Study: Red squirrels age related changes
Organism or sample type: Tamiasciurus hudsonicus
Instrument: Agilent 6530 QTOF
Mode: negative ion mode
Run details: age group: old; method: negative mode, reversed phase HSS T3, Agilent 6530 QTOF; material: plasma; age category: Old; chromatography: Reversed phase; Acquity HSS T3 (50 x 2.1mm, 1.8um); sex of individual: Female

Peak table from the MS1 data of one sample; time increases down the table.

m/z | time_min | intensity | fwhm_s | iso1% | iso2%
784.513 | 24.93 | 1.9e3 | 5 | 48 | -
367.358 | 24.94 | 7.9e3 | 4 | 27 | -
496.287 | 24.94 | 2.7e3 | 4 | - | -
890.525 | 24.94 | 2.2e3 | 7 | 65 | -
824.582 | 24.94 | 1.2e3 | 4 | - | -
940.549 | 24.94 | 2.2e3 | 5 | 54 | -
934.536 | 24.94 | 1.3e3 | 5 | 49 | -
497.309 | 24.94 | 1.2e3 | 3 | - | -
798.549 | 24.95 | 2.0e3 | 8 | 56 | -
203.973 | 24.95 | 1.8e3 | 8 | - | -
132.942 | 24.95 | 1.3e3 | 7 | - | -
129.936 | 24.96 | 7.4e3 | 20 | - | -
777.609 | 24.96 | 1.9e3 | 4 | - | -
827.622 | 24.96 | 1.6e3 | 4 | - | -
362.947 | 24.96 | 1.5e3 | 6 | - | -
231.931 | 24.97 | 2.4e3 | 7 | - | -
115.956 | 24.97 | 1.5e3 | 8 | - | -
906.584 | 24.98 | 2.8e3 | 5 | 60 | 27
802.565 | 24.98 | 1.4e3 | 5 | 63 | -
868.564 | 24.99 | 7.7e3 | 4 | 55 | 52
936.551 | 24.99 | 1.5e3 | 5 | 49 | -
964.539 | 24.99 | 1.4e3 | 5 | 78 | -
884.541 | 24.99 | 1.2e3 | 10 | - | -
946.579 | 24.99 | 7.9e3 | 4 | 56 | 21
163.897 | 24.99 | 1.8e3 | 7 | - | -
119.909 | 24.99 | 1.5e3 | 7 | - | -
836.580 | 24.99 | 1.5e3 | 4 | 61 | -
793.547 | 25.00 | 2.8e3 | 6 | - | -
102.942 | 25.00 | 1.3e3 | 4 | - | -
842.593 | 25.01 | 4.6e3 | 5 | 49 | -
858.533 | 25.01 | 2.8e3 | 4 | - | -
701.546 | 25.01 | 1.7e3 | 4 | 37 | -
882.595 | 25.01 | 1.6e3 | 4 | - | -
898.578 | 25.02 | 6.3e3 | 3 | 52 | -
789.611 | 25.02 | 5.5e3 | 4 | - | -
816.581 | 25.02 | 2.3e3 | 5 | - | -
866.591 | 25.02 | 1.8e3 | 4 | 51 | -
966.561 | 25.02 | 1.5e3 | 3 | 37 | -
860.538 | 25.02 | 1.2e3 | 10 | - | -
821.567 | 25.03 | 4.2e3 | 5 | - | -
916.537 | 25.03 | 1.2e3 | 4 | 70 | -
922.580 | 25.04 | 4.3e3 | 5 | 59 | -
712.530 | 25.04 | 4.3e3 | 4 | - | -
659.488 | 25.04 | 2.2e3 | 5 | 52 | -
810.532 | 25.04 | 1.4e3 | 5 | - | -
753.558 | 25.04 | 1.4e3 | 5 | - | -
754.546 | 25.05 | 1.9e3 | 6 | 54 | -
903.597 | 25.05 | 1.6e3 | 4 | 81 | 36
780.552 | 25.05 | 1.5e3 | 4 | 42 | -
778.539 | 25.06 | 3.5e3 | 4 | 52 | -
940.535 | 25.08 | 1.6e3 | 6 | - | -
951.834 | 25.09 | 1.2e3 | 5 | 75 | -
672.579 | 25.10 | 3.6e3 | 5 | 47 | -
738.540 | 25.11 | 4.6e3 | 7 | - | -
762.544 | 25.14 | 6.4e3 | 5 | 47 | 20
642.568 | 25.14 | 2.2e3 | 10 | - | -
816.556 | 25.14 | 2.0e3 | 5 | 55 | -
777.566 | 25.16 | 1.2e3 | 10 | - | -
842.466 | 25.19 | 1.3e3 | 4 | 58 | -
780.556 | 25.19 | 2.1e3 | 5 | 51 | 20
916.539 | 25.20 | 2.7e3 | 16 | 69 | 28
800.624 | 25.20 | 2.3e3 | 6 | 60 | -
810.529 | 25.21 | 3.1e3 | 6 | 59 | -
844.570 | 25.22 | 1.9e3 | 3 | - | -
960.549 | 25.22 | 1.4e3 | 11 | - | -
625.460 | 25.22 | 1.3e3 | 5 | 40 | -
325.184 | 25.23 | 1.8e3 | 17 | - | -
922.577 | 25.23 | 1.7e3 | 11 | 57 | -
635.491 | 25.23 | 1.6e3 | 5 | - | -
795.566 | 25.23 | 1.5e3 | 7 | 39 | -
670.565 | 25.23 | 1.5e3 | 5 | 55 | -
764.577 | 25.24 | 2.6e3 | 5 | 48 | -
826.590 | 25.24 | 1.2e3 | 5 | 73 | -
888.560 | 25.24 | 2.7e3 | 12 | - | -
966.564 | 25.24 | 2.6e3 | 11 | 55 | 24
870.581 | 25.24 | 2.2e3 | 7 | 51 | 56
948.593 | 25.24 | 1.7e3 | 4 | 75 | 42
890.546 | 25.24 | 1.3e3 | 10 | - | -
171.942 | 25.25 | 1.6e3 | 9 | - | -
756.556 | 25.25 | 1.3e3 | 6 | 46 | -
860.544 | 25.26 | 2.5e3 | 12 | 45 | -
788.580 | 25.26 | 2.0e3 | 6 | 49 | -
769.557 | 25.29 | 3.8e3 | 5 | 70 | -
802.592 | 25.29 | 3.1e3 | 6 | 51 | -
171.945 | 25.29 | 1.6e3 | 20 | - | -
886.579 | 25.29 | 3.8e3 | 6 | 82 | -
730.540 | 25.29 | 3.7e3 | 5 | 52 | -
808.564 | 25.29 | 3.2e3 | 6 | 61 | 64
859.560 | 25.30 | 4.0e3 | 3 | - | -
218.955 | 25.30 | 3.1e3 | 18 | - | -
889.563 | 25.30 | 1.3e3 | 17 | - | -
85.947 | 25.30 | 1.2e3 | 18 | - | -
159.948 | 25.31 | 2.4e3 | 7 | - | -
904.539 | 25.31 | 1.2e3 | 7 | - | -
231.931 | 25.32 | 2.9e3 | 18 | - | -
180.972 | 25.32 | 1.4e3 | 11 | - | -
203.972 | 25.33 | 2.0e3 | 17 | - | -
363.948 | 25.33 | 1.2e3 | 9 | - | -
119.908 | 25.34 | 5.1e3 | 8 | 16 | -
864.612 | 25.34 | 3.3e3 | 5 | 53 | 17
